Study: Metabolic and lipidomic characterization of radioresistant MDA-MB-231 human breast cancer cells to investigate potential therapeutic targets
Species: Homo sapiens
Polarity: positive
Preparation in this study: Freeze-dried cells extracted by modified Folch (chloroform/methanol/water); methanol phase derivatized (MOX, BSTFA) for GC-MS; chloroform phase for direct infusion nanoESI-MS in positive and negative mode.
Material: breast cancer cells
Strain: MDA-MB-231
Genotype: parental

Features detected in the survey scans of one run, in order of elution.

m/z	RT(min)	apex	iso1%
625.0	0.60	2.8e4	-
799.7	0.60	2.3e4	-
822.2	0.60	2.0e4	-
617.0	0.60	1.9e4	-
780.4	0.60	1.8e4	-
686.4	0.60	1.6e4	-
522.4	0.60	1.6e4	-
817.8	0.60	2.6e4	-
585.3	0.60	2.1e4	-
773.3	0.60	2.1e4	-
1039.3	0.60	1.9e4	-
599.0	0.60	1.8e4	-
707.5	0.60	1.8e4	-
685.1	0.60	1.7e4	-
597.9	0.60	1.7e4	-
1041.4	0.60	1.7e4	-
820.6	0.60	3.3e4	-
594.2	0.60	3.1e4	-
504.6	0.60	2.0e4	-
824.4	0.60	1.9e4	-
944.1	0.60	1.7e4	-
750.3	0.60	1.6e4	-
775.9	0.60	1.9e4	-
643.1	0.60	1.9e4	-
1035.9	0.60	1.8e4	-
687.5	0.60	1.8e4	-
600.9	0.60	1.7e4	-
680.0	0.60	1.6e4	-
896.1	0.60	2.6e4	-
850.5	0.60	2.1e4	-
823.8	0.60	2.0e4	-
811.0	0.60	1.7e4	-
1027.1	0.60	1.6e4	-
776.0	0.60	1.6e4	-
721.5	0.61	2.5e4	-
896.8	0.61	2.1e4	-
703.1	0.61	1.7e4	-
531.8	0.61	1.7e4	-
1057.5	0.61	1.7e4	-
805.7	0.61	1.7e4	-
1037.7	0.61	1.7e4	-
720.9	0.61	2.9e4	-
768.5	0.61	2.8e4	-
1009.0	0.61	2.4e4	-
1042.1	0.61	1.7e4	91
959.2	0.61	1.7e4	-
641.3	0.61	1.6e4	-
784.9	0.61	3.4e4	-
744.6	0.61	2.2e4	-
1035.2	0.61	2.0e4	-
686.2	0.61	2.2e4	-
773.0	0.61	2.0e4	-
777.1	0.61	1.8e4	65
597.3	0.61	1.6e4	-
1168.4	0.61	1.6e4	-
592.8	0.61	2.7e4	-
1059.2	0.61	2.3e4	-
986.3	0.61	2.0e4	-
1036.7	0.61	2.0e4	-
1027.7	0.61	1.9e4	-
625.8	0.61	1.7e4	-
1032.6	0.61	1.6e4	-
834.6	0.62	2.2e4	-
744.4	0.62	2.1e4	-
748.6	0.62	2.0e4	-
943.7	0.62	1.9e4	-
616.3	0.62	1.9e4	-
831.1	0.62	1.9e4	-
778.4	0.62	1.7e4	-
793.5	0.62	1.6e4	-
1054.6	0.62	1.6e4	-
626.9	0.62	2.8e4	52
824.6	0.62	2.7e4	-
834.2	0.62	2.4e4	-
704.6	0.62	2.1e4	-
687.1	0.62	1.9e4	-
985.3	0.62	2.6e4	-
768.4	0.62	2.1e4	-
703.5	0.62	2.1e4	-
626.1	0.62	2.0e4	-
640.3	0.62	2.0e4	-
598.6	0.62	1.9e4	-
1071.6	0.62	1.7e4	-
758.0	0.62	2.7e4	-
704.4	0.62	2.3e4	-
792.4	0.62	1.9e4	-
614.3	0.62	1.7e4	-
796.0	0.62	1.6e4	-
733.5	0.62	3.3e4	-
762.6	0.62	2.9e4	50
706.6	0.62	2.4e4	-
508.7	0.62	2.3e4	-
616.7	0.62	2.3e4	-
607.9	0.62	2.1e4	-
631.2	0.62	2.0e4	-
770.6	0.62	2.0e4	-
532.2	0.62	2.0e4	-
769.5	0.62	1.7e4	-
707.7	0.62	1.7e4	-
630.8	0.62	1.6e4	-
